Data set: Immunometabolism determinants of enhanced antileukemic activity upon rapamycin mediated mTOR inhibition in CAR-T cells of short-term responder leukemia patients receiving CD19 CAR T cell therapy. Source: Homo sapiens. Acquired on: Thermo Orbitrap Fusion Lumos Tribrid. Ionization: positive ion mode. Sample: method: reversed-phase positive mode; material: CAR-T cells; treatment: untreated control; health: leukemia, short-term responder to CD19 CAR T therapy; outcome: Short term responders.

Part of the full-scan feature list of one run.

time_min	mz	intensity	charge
11.93	353.1451	3.9e5	-
11.94	136.0216	4.5e5	-
11.94	315.1795	3.5e5	-
11.96	216.1958	8.3e5	-
11.99	334.2224	1.0e6	1
11.99	318.2792	6.4e5	-
11.99	363.1781	4.1e5	-
11.99	339.1788	4.0e5	-
11.99	314.1963	3.8e5	-
12.00	330.1911	3.6e5	-
12.00	422.2749	3.0e5	-
12.01	229.1436	7.6e5	-
12.02	263.1642	8.6e5	1
12.02	316.2119	8.4e5	-
12.06	281.1745	1.2e6	-
12.06	382.2799	3.7e5	-
12.06	316.1755	3.0e5	-
12.07	241.1799	4.4e5	-
12.07	272.1857	3.3e5	-
12.08	258.2064	5.7e5	-
12.08	442.3011	3.6e5	-
12.12	339.1841	5.8e5	-
12.14	311.2695	1.5e6	1
12.14	213.1485	9.9e5	-
12.15	362.3054	3.4e5	-
12.15	448.2907	3.0e5	-
12.16	321.1675	1.4e6	-
12.16	466.2280	5.2e5	-
12.17	230.1753	7.6e5	-
12.17	471.1833	6.9e5	-
12.17	159.0804	4.6e5	-
12.18	257.0574	1.5e6	-
12.18	274.0839	7.4e5	-
12.18	279.0392	5.7e5	-
12.18	413.1784	4.2e5	-
12.19	408.2228	7.4e5	-
12.19	299.1854	4.8e5	-
12.20	198.1852	1.4e6	-
12.20	268.2271	3.2e5	-
12.21	270.1853	1.1e6	-
12.21	180.1747	7.6e5	-
12.21	163.1481	4.0e5	-
12.21	176.1435	2.9e5	-
12.22	334.1861	1.2e6	-
12.22	451.2306	3.1e5	-
12.27	359.2059	2.9e5	-
12.28	253.1049	5.3e5	-
12.28	227.1644	4.6e5	-
12.28	373.2203	3.1e5	-
12.28	195.1144	2.9e5	-
12.29	214.2529	1.2e6	-
12.29	482.2594	2.9e5	-
12.30	318.2792	5.9e5	-
12.32	232.1908	3.7e5	-
12.32	320.2949	3.3e5	-
12.33	300.1807	4.1e5	-
12.34	236.1623	1.7e6	1
12.34	442.3374	1.5e6	1
12.34	200.2373	1.3e6	-
12.34	197.1536	1.0e6	-
12.34	467.2254	2.9e5	-
12.35	322.1861	1.1e6	-
12.35	286.9584	7.4e5	-
12.35	215.1642	4.1e5	-
12.35	425.3109	3.2e5	-
12.36	230.2480	1.6e6	1
12.36	327.1416	1.1e6	-
12.36	284.9612	7.1e5	-
12.37	350.2173	1.1e6	-
12.37	415.2322	4.3e5	-
12.37	227.1463	3.4e5	-
12.38	401.1781	1.1e6	-
12.38	396.2227	6.6e5	-
12.39	290.2692	2.2e6	1
12.40	424.2542	3.4e5	-
12.41	268.1908	4.6e5	-
12.41	383.1676	4.1e5	-
12.42	470.2594	5.1e5	-
12.42	500.3427	4.3e5	-
12.42	428.2831	3.0e5	-
12.44	272.2584	1.1e6	-
12.44	243.1591	7.4e5	-
12.44	408.2592	6.6e5	-
12.44	346.3103	6.5e5	-
12.44	238.1803	5.7e5	-
12.44	475.2146	5.5e5	-
12.44	256.1908	4.7e5	-
12.44	254.2479	3.6e5	-
12.44	225.1851	3.2e5	-
12.44	286.2014	2.9e5	-
12.45	369.1885	1.5e6	1
12.45	228.1960	3.1e5	-
12.46	330.2275	3.2e5	-
12.47	302.1964	8.6e5	-
12.47	318.2792	8.0e5	-
12.47	200.2373	7.6e5	-
12.47	320.2948	4.3e5	-
12.47	349.1623	3.9e5	-
12.48	344.2066	9.9e5	-
12.48	392.2643	4.8e5	-
